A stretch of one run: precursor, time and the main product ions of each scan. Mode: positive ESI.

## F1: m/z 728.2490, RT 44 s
130.0486 <64>  147.0738 <69>  185.0548 <24>  199.1077 <40>  229.1171 <26>  245.0683 <23>  254.1119 <21>  262.1023 <56>  313.1420 <17>  331.1642 <19>  444.2525 <36>  630.2883 <22>  630.7637 <32>  670.2596 <37>  679.2625 <58>  679.7658 <100>  680.2604 <21>  728.2490 <72>

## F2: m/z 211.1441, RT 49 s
86.0985 <5>  98.0578 <10>  113.9623 <7>  114.0858 <5>  118.0779 <7>  129.1001 <5>  138.1237 <5>  155.0766 <6>  167.1770 <7>  174.9762 <3>  175.1096 <7>  183.0713 <7>  183.1510 <15>  185.1620 <7>  195.0035 <4>  211.1461 <100>

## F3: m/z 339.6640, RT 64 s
86.0583 <25>  112.0874 <6>  120.0794 <100>  121.0821 <6>  143.0850 <4>  158.0917 <11>  171.0754 <4>  175.1170 <13>  177.1015 <71>  178.1082 <8>  205.0957 <8>  238.1195 <21>  304.1587 <4>

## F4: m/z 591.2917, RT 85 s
86.0931 <10>  110.0742 <19>  148.0589 <10>  178.1303 <29>  185.0918 <14>  223.1567 <39>  257.1597 <11>  314.1336 <15>  332.1434 <47>  361.2020 <15>  379.2115 <16>  401.7021 <10>  425.7201 <19>  432.4696 <11>  446.2158 <11>  474.2356 <13>  582.7618 <10>  591.2927 <100>

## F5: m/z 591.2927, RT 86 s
84.0801 <10>  110.0720 <19>  167.0963 <7>  178.1371 <19>  223.1536 <26>  251.1515 <13>  332.1484 <33>  361.2001 <14>  397.1567 <7>  425.2220 <8>  438.7317 <7>  460.7595 <7>  468.7376 <11>  474.2584 <17>  498.6915 <7>  517.7476 <10>  582.2938 <12>  591.2960 <100>

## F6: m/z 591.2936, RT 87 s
86.0978 <16>  110.0715 <14>  110.0882 <11>  129.1010 <12>  148.0588 <10>  152.0710 <12>  178.1359 <24>  223.1595 <34>  240.1307 <13>  251.1508 <26>  252.1572 <12>  309.6754 <14>  332.1512 <63>  361.2026 <20>  474.2480 <19>  517.7767 <11>  582.2855 <12>  591.2900 <100>

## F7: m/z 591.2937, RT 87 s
110.0686 <21>  178.1348 <12>  185.0908 <6>  223.1557 <10>  251.1505 <16>  252.1557 <6>  284.1564 <5>  332.1439 <48>  348.1165 <5>  355.2617 <5>  361.1993 <9>  424.7242 <5>  425.7104 <7>  474.2473 <6>  474.7641 <5>  475.2399 <6>  517.7715 <5>  591.2945 <100>

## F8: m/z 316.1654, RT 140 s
86.0960 <5>  104.0518 <25>  112.0862 <14>  141.1040 <7>  183.1226 <12>  183.1475 <7>  188.0938 <23>  195.0773 <5>  200.1496 <20>  202.0924 <6>  213.0876 <11>  227.1131 <7>  229.1545 <40>  230.1576 <5>  255.1095 <6>  272.1353 <100>  273.1375 <11>  292.1617 <5>

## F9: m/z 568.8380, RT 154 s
86.0949 <7>  129.1018 <9>  198.1229 <7>  213.0872 <6>  226.1192 <18>  230.1137 <100>  231.1164 <10>  339.2061 <8>  468.2444 <6>

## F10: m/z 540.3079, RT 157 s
86.0954 <28>  98.0594 <6>  120.0794 <6>  126.0580 <8>  155.1174 <14>  183.1129 <13>  183.1504 <21>  200.1381 <58>  201.1390 <7>  211.1457 <11>  215.1385 <100>  216.1418 <6>  228.1328 <20>  308.1971 <8>  316.1860 <6>  336.1591 <11>  417.7349 <8>  453.2417 <6>

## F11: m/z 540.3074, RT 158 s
86.0956 <30>  87.0528 <8>  120.0798 <10>  126.0559 <9>  141.1023 <8>  155.1176 <11>  183.1127 <18>  183.1513 <11>  200.1398 <58>  201.1257 <14>  215.1379 <100>  228.1311 <17>  308.1942 <7>  316.1831 <15>  409.2462 <8>  417.7382 <16>  427.2617 <10>  537.3016 <8>

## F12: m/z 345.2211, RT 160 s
86.0963 <17>  110.0703 <100>  116.0672 <6>  120.0535 <6>  120.0775 <6>  138.0681 <7>  161.1041 <7>  178.1328 <19>  183.1478 <10>  199.1861 <7>  206.1266 <7>  214.1281 <6>  223.1546 <21>  229.1561 <47>  239.1104 <5>  251.1490 <62>  252.1504 <7>  290.0943 <5>

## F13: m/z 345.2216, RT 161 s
86.0953 <22>  110.0716 <100>  111.0748 <18>  115.0557 <13>  116.0687 <71>  120.0829 <20>  128.1024 <16>  136.0714 <17>  142.0941 <14>  147.0744 <15>  170.0590 <16>  178.1349 <24>  223.1518 <43>  229.1558 <36>  251.1507 <97>  252.1363 <14>  323.1151 <13>  328.1547 <23>

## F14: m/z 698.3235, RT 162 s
129.0660 <8>  189.0869 <27>  217.0820 <37>  218.0858 <7>  229.1544 <100>  252.0980 <7>  288.1169 <15>  440.2467 <20>  462.2349 <20>  484.2180 <8>  534.2135 <10>  554.7658 <29>  555.2616 <15>  575.3195 <12>  590.2855 <14>  590.7870 <12>  591.2787 <8>  698.3270 <18>

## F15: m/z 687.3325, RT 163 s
120.0801 <6>  167.0805 <7>  185.0919 <6>  189.0874 <6>  207.1131 <4>  212.1025 <15>  217.0814 <21>  229.1537 <100>  230.1569 <15>  288.1180 <10>  309.1455 <4>  343.1968 <4>  440.2504 <33>  441.2515 <8>  534.2172 <8>  535.2639 <9>  619.2769 <5>  647.3015 <5>

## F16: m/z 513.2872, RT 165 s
84.0431 <8>  86.0951 <14>  101.0682 <7>  116.0690 <6>  120.0785 <22>  167.1172 <5>  169.1363 <6>  171.1478 <35>  172.1514 <6>  195.1132 <6>  199.1443 <23>  217.1339 <9>  227.1024 <11>  245.1132 <100>  246.1174 <14>  342.1849 <7>  358.2133 <5>  455.2667 <10>

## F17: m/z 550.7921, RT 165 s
84.0426 <10>  86.0978 <10>  116.0700 <33>  120.0786 <14>  127.0844 <7>  136.0766 <18>  155.0827 <9>  156.0827 <10>  183.1503 <15>  215.1425 <9>  217.1361 <8>  226.1544 <7>  230.1129 <100>  231.1118 <19>  245.1333 <10>  337.2275 <11>  365.2176 <16>  386.6982 <7>

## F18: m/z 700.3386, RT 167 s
86.0944 <51>  171.0736 <33>  184.0756 <23>  212.0988 <28>  215.1130 <23>  215.1411 <23>  223.1170 <21>  229.1532 <100>  244.1341 <46>  278.1530 <20>  288.1174 <23>  314.1358 <23>  440.2470 <41>  441.2570 <43>  515.2540 <22>  647.3143 <36>  697.3127 <34>  697.7982 <46>

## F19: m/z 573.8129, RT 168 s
120.0824 <5>  171.1481 <10>  195.1125 <4>  199.1427 <8>  425.2088 <6>  426.2201 <11>  474.7418 <100>  475.2417 <48>  475.7467 <10>  480.2579 <4>

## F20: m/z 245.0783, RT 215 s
120.0799 <14>  121.0783 <5>  141.1134 <3>  160.9913 <5>  162.9746 <4>  168.0449 <3>  173.0045 <6>  233.1263 <8>  241.0254 <5>  245.0792 <100>

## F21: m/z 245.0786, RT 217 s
84.9956 <3>  120.0819 <20>  128.9883 <4>  134.9419 <5>  149.0637 <3>  152.9470 <4>  154.0668 <4>  178.0539 <10>  197.1196 <5>  198.1658 <4>  203.0013 <9>  208.9426 <4>  217.1357 <4>  218.0282 <4>  224.0895 <6>  245.0772 <100>

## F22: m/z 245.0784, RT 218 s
85.0815 <5>  120.0792 <26>  132.0714 <5>  134.0928 <7>  154.0743 <5>  164.9795 <4>  168.1677 <4>  218.0561 <7>  245.0774 <100>

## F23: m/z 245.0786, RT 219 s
81.0497 <6>  120.0811 <8>  124.0878 <5>  140.1432 <16>  149.0227 <7>  154.0685 <7>  162.9921 <7>  169.1212 <7>  185.1204 <6>  230.0114 <7>  230.1369 <5>  243.0155 <8>  245.0772 <100>

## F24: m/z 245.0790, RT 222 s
112.0220 <13>  116.9455 <14>  120.0806 <26>  122.0860 <11>  124.0869 <9>  130.0528 <8>  154.0718 <22>  160.9929 <8>  171.0529 <10>  172.1089 <29>  185.0030 <8>  192.9992 <11>  202.1078 <12>  225.1398 <21>  226.1814 <12>  232.1701 <13>  242.1333 <15>  245.0794 <100>

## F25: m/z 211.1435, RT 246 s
86.0947 <25>  98.0631 <18>  123.1167 <9>  138.1268 <10>  149.0101 <9>  154.0634 <9>  155.0895 <6>  183.1462 <14>  185.1575 <5>  211.1407 <100>

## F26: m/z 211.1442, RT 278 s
88.9521 <7>  102.9691 <8>  114.0918 <7>  114.1078 <8>  115.0951 <9>  116.0288 <8>  131.9278 <6>  138.1234 <7>  143.0374 <11>  152.9324 <7>  153.0450 <6>  154.0715 <16>  159.0665 <6>  163.9876 <6>  170.9174 <7>  183.1474 <20>  211.1409 <100>

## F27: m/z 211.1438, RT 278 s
86.0985 <17>  88.9085 <5>  98.0931 <5>  99.9900 <9>  114.0923 <18>  124.1272 <9>  126.9219 <5>  151.0873 <8>  154.0724 <13>  155.1589 <7>  183.1538 <7>  186.0075 <9>  211.1454 <100>

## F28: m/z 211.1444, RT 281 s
86.0935 <11>  87.1004 <4>  98.9741 <5>  111.0512 <9>  119.0176 <5>  123.0898 <6>  147.9991 <4>  155.1548 <8>  168.8895 <6>  177.9257 <5>  183.1493 <12>  184.1548 <5>  185.1020 <8>  189.0006 <6>  190.9998 <5>  194.1016 <4>  209.1259 <7>  211.1462 <100>

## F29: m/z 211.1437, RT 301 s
74.9276 <11>  86.0953 <22>  98.0567 <8>  114.0899 <6>  116.0055 <7>  168.9191 <8>  183.1474 <13>  211.1459 <100>

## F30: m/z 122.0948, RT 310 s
105.0710 <100>  122.0957 <17>

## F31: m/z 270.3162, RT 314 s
85.1025 <21>  158.1180 <5>  182.8797 <4>  211.1453 <6>  217.1840 <3>  248.9163 <3>  270.3173 <100>

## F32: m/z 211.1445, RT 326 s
86.0999 <12>  98.0643 <17>  111.0525 <3>  114.0936 <6>  120.9888 <3>  125.0704 <4>  139.1258 <4>  148.0717 <6>  153.0603 <5>  155.1269 <3>  155.1537 <8>  158.9334 <5>  161.0098 <4>  178.1089 <6>  183.1506 <11>  211.1470 <100>

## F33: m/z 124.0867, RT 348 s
80.0528 <11>  101.9462 <10>  105.0696 <8>  108.9450 <8>  124.0847 <100>

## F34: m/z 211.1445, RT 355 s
81.0067 <11>  86.0938 <8>  98.0584 <6>  110.0581 <9>  110.9752 <10>  114.0894 <9>  183.1409 <10>  211.1455 <100>

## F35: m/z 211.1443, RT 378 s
86.0970 <13>  98.0611 <6>  114.0882 <6>  128.0123 <8>  130.9867 <6>  138.1308 <9>  149.0059 <6>  151.0879 <10>  154.0769 <6>  167.1531 <7>  199.9305 <6>  211.1412 <100>

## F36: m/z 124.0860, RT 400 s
74.9370 <5>  84.9534 <7>  106.0715 <12>  115.9627 <5>  124.0845 <100>

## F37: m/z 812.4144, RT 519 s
274.9054 <19>  308.0287 <16>  464.1262 <29>  467.1266 <16>  480.1209 <19>  515.1509 <19>  538.1685 <35>  539.1604 <17>  540.1704 <21>  549.4883 <25>  625.4827 <16>  752.3655 <19>  776.3892 <52>  777.3958 <21>  794.4071 <100>  795.4025 <79>  796.4036 <42>  808.3704 <16>

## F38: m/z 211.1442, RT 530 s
86.0981 <8>  100.0712 <13>  114.0902 <9>  114.1002 <13>  119.0611 <5>  154.0798 <7>  166.1265 <9>  168.0809 <10>  169.1013 <14>  169.1694 <12>  183.1435 <14>  211.1456 <100>

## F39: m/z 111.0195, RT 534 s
79.0002 <43>  79.9858 <9>  83.0562 <11>  83.9942 <12>  84.9935 <10>  87.0044 <10>  88.0039 <100>  88.9986 <14>  93.0030 <12>  97.0084 <80>  98.0037 <16>  101.0009 <11>  101.9468 <8>  106.0130 <15>  106.9953 <5>

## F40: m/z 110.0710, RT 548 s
79.0007 <30>  88.0044 <44>  89.0084 <16>  92.0448 <6>  93.0470 <17>  97.0067 <40>  98.0075 <29>  100.0106 <13>  107.0126 <30>  110.0729 <100>

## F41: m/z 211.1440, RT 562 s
98.0589 <7>  123.0428 <10>  128.0719 <9>  152.0800 <10>  152.1183 <7>  154.0726 <11>  169.0622 <7>  170.1917 <9>  185.1102 <5>  194.1214 <11>  195.1231 <5>  211.1461 <100>

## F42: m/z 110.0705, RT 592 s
81.0645 <4>  89.0012 <10>  97.0091 <11>  106.0146 <10>  110.0693 <100>

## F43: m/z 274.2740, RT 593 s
88.0766 <10>  132.9923 <15>  139.0796 <12>  139.1390 <15>  140.0712 <9>  146.0866 <14>  169.0913 <9>  172.1056 <9>  172.9864 <14>  189.0763 <10>  189.1014 <9>  215.1209 <8>  215.1613 <9>  215.9880 <12>  217.1324 <12>  235.8526 <9>  254.2516 <9>  274.2768 <100>

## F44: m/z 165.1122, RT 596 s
83.0612 <58>  84.0836 <6>  107.0557 <5>  120.0792 <34>  124.0845 <50>  125.0801 <63>  126.0734 <7>  126.9169 <4>  132.0597 <9>  136.0854 <8>  147.0871 <21>  148.0826 <23>  149.0842 <20>  165.1154 <100>

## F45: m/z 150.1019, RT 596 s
80.9459 <13>  81.0304 <9>  110.0817 <22>  120.0856 <10>  131.0571 <10>  133.0769 <21>  141.0642 <10>  150.1000 <100>

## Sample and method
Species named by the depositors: Homo sapiens
MS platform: maXis
Preparation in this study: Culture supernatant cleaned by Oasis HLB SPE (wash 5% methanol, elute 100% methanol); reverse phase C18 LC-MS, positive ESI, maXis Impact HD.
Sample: medium: brain heart infusion broth; extract: SPE, 100% methanol elution; material: culture supernatant; setting: aerobic; method: C18 reverse phase, positive ESI, maXis Impact HD
Dataset: HMP cultures full set
Keywords: bacteria, cultures, gut
MassIVE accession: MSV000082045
